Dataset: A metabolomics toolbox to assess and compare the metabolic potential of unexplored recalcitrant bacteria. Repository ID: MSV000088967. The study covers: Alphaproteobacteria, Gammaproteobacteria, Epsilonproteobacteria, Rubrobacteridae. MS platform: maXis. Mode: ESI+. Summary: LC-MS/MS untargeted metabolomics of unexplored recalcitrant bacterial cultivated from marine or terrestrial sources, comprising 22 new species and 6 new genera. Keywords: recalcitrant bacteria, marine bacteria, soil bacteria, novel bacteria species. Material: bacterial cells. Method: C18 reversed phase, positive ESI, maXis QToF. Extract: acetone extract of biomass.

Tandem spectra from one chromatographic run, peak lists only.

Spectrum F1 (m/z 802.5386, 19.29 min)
{"mzs": [184.074, 309.280, 802.542],
 "intensities": [5, 5, 100]}

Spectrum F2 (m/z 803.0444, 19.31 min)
{"mzs": [184.073, 309.278, 803.043],
 "intensities": [8, 5, 100]}

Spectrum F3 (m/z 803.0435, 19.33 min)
{"mzs": [184.075, 803.044],
 "intensities": [5, 100]}

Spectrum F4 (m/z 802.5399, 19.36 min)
{"mzs": [309.280, 664.457, 802.541],
 "intensities": [7, 3, 100]}

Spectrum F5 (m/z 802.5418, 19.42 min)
{"mzs": [184.075, 309.279, 802.542],
 "intensities": [3, 6, 100]}

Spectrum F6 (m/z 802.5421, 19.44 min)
{"mzs": [184.074, 309.280, 310.282, 800.636, 802.541],
 "intensities": [3, 7, 2, 2, 100]}

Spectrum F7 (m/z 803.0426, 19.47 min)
{"mzs": [184.073, 309.279, 803.043],
 "intensities": [5, 3, 100]}

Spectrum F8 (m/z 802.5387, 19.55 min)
{"mzs": [309.278, 802.541],
 "intensities": [5, 100]}

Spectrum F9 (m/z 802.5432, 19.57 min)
{"mzs": [184.074, 309.279, 800.063, 800.566, 800.635, 802.542],
 "intensities": [2, 6, 2, 2, 2, 100]}

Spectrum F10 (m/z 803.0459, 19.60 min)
{"mzs": [184.074, 309.279, 800.634, 803.043],
 "intensities": [2, 2, 2, 100]}

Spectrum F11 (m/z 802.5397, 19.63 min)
{"mzs": [184.074, 309.279, 310.282, 800.067, 802.542],
 "intensities": [2, 6, 2, 2, 100]}

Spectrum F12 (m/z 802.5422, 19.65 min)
{"mzs": [184.073, 309.279, 802.542],
 "intensities": [2, 6, 100]}

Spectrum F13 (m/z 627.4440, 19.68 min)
{"mzs": [625.428, 627.445],
 "intensities": [5, 100]}

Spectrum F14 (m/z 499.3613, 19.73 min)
{"mzs": [90.976, 158.964, 226.952, 499.361],
 "intensities": [8, 12, 20, 100]}

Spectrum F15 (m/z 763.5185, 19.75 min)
{"mzs": [240.100, 705.618, 763.518],
 "intensities": [1, 1, 100]}

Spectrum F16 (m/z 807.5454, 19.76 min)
{"mzs": [184.074, 807.546],
 "intensities": [2, 100]}

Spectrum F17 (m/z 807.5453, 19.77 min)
{"mzs": [184.074, 551.306, 807.545],
 "intensities": [1, 1, 100]}

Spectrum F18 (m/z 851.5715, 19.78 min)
{"mzs": [595.329, 851.571],
 "intensities": [1, 100]}

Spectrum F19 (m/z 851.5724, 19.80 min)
{"mzs": [595.331, 851.571],
 "intensities": [1, 100]}

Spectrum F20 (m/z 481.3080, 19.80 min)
{"mzs": [133.086, 283.264, 284.267, 481.307],
 "intensities": [1, 3, 1, 100]}

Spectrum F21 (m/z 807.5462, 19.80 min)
{"mzs": [184.074, 195.003, 551.306, 807.546],
 "intensities": [2, 1, 1, 100]}

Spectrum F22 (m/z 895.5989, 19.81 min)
{"mzs": [639.358, 640.362, 895.598],
 "intensities": [1, 1, 100]}

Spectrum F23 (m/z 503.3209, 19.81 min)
{"mzs": [89.060, 283.264, 284.268, 503.320],
 "intensities": [1, 4, 1, 100]}

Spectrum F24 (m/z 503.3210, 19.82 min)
{"mzs": [89.060, 283.264, 284.268, 503.320],
 "intensities": [1, 5, 1, 100]}

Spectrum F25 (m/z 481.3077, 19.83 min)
{"mzs": [89.060, 133.087, 283.265, 284.268, 481.307],
 "intensities": [1, 1, 3, 1, 100]}

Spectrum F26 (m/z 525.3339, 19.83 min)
{"mzs": [283.264, 284.267, 525.333],
 "intensities": [5, 1, 100]}

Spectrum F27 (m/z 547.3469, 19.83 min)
{"mzs": [283.264, 284.269, 481.307, 545.401, 547.346],
 "intensities": [4, 1, 1, 1, 100]}

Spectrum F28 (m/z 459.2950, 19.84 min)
{"mzs": [283.263, 457.353, 459.293],
 "intensities": [3, 2, 100]}

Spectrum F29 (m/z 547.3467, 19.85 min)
{"mzs": [89.060, 283.264, 284.266, 545.403, 547.347],
 "intensities": [1, 4, 1, 1, 100]}

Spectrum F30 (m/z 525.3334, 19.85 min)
{"mzs": [89.059, 283.264, 284.266, 525.333],
 "intensities": [1, 5, 1, 100]}

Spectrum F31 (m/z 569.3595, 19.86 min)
{"mzs": [90.977, 226.952, 283.264, 284.268, 503.320, 569.359],
 "intensities": [2, 4, 3, 1, 1, 100]}

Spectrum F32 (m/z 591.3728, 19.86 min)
{"mzs": [283.265, 525.333, 525.833, 591.373],
 "intensities": [5, 3, 2, 100]}

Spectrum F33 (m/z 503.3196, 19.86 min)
{"mzs": [283.264, 501.375, 503.321],
 "intensities": [3, 2, 100]}

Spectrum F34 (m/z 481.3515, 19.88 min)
{"mzs": [481.307, 481.351, 481.808],
 "intensities": [19, 100, 9]}

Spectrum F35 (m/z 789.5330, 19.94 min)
{"mzs": [507.278, 579.299, 789.534],
 "intensities": [1, 1, 100]}

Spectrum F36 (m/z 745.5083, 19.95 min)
{"mzs": [463.252, 745.509],
 "intensities": [1, 100]}

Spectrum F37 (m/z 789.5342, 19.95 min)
{"mzs": [507.279, 579.300, 789.535],
 "intensities": [1, 1, 100]}

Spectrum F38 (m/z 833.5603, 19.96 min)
{"mzs": [551.305, 623.326, 833.561],
 "intensities": [1, 1, 100]}

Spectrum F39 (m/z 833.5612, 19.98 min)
{"mzs": [551.303, 623.325, 833.559],
 "intensities": [1, 1, 100]}

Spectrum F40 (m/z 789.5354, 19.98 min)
{"mzs": [507.278, 789.534],
 "intensities": [1, 100]}

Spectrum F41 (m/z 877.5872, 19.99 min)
{"mzs": [595.331, 667.352, 877.587],
 "intensities": [1, 1, 100]}

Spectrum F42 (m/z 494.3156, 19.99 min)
{"mzs": [89.060, 133.087, 309.280, 310.282, 494.314],
 "intensities": [1, 1, 4, 1, 100]}

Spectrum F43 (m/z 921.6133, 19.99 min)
{"mzs": [639.357, 640.359, 711.379, 921.614],
 "intensities": [2, 1, 1, 100]}

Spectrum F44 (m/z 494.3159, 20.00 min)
{"mzs": [89.060, 133.086, 309.280, 310.284, 494.315],
 "intensities": [1, 1, 5, 1, 100]}

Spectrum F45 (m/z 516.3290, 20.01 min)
{"mzs": [89.060, 133.086, 309.280, 310.283, 516.328],
 "intensities": [1, 1, 5, 1, 100]}

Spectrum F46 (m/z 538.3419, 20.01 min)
{"mzs": [89.060, 133.086, 309.279, 310.283, 538.341],
 "intensities": [1, 1, 4, 1, 100]}

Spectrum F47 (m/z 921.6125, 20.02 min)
{"mzs": [639.356, 640.360, 711.377, 921.613],
 "intensities": [1, 1, 1, 100]}

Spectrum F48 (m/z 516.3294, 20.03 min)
{"mzs": [89.060, 133.087, 309.281, 310.284, 516.328],
 "intensities": [1, 1, 6, 1, 100]}

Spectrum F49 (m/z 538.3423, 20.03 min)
{"mzs": [89.060, 133.087, 309.280, 310.284, 538.341],
 "intensities": [1, 1, 5, 1, 100]}

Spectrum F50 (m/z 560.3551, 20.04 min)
{"mzs": [89.060, 133.086, 309.279, 310.283, 560.354],
 "intensities": [1, 1, 5, 1, 100]}

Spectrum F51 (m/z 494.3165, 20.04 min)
{"mzs": [89.060, 133.086, 309.280, 310.283, 494.315],
 "intensities": [1, 1, 5, 1, 100]}
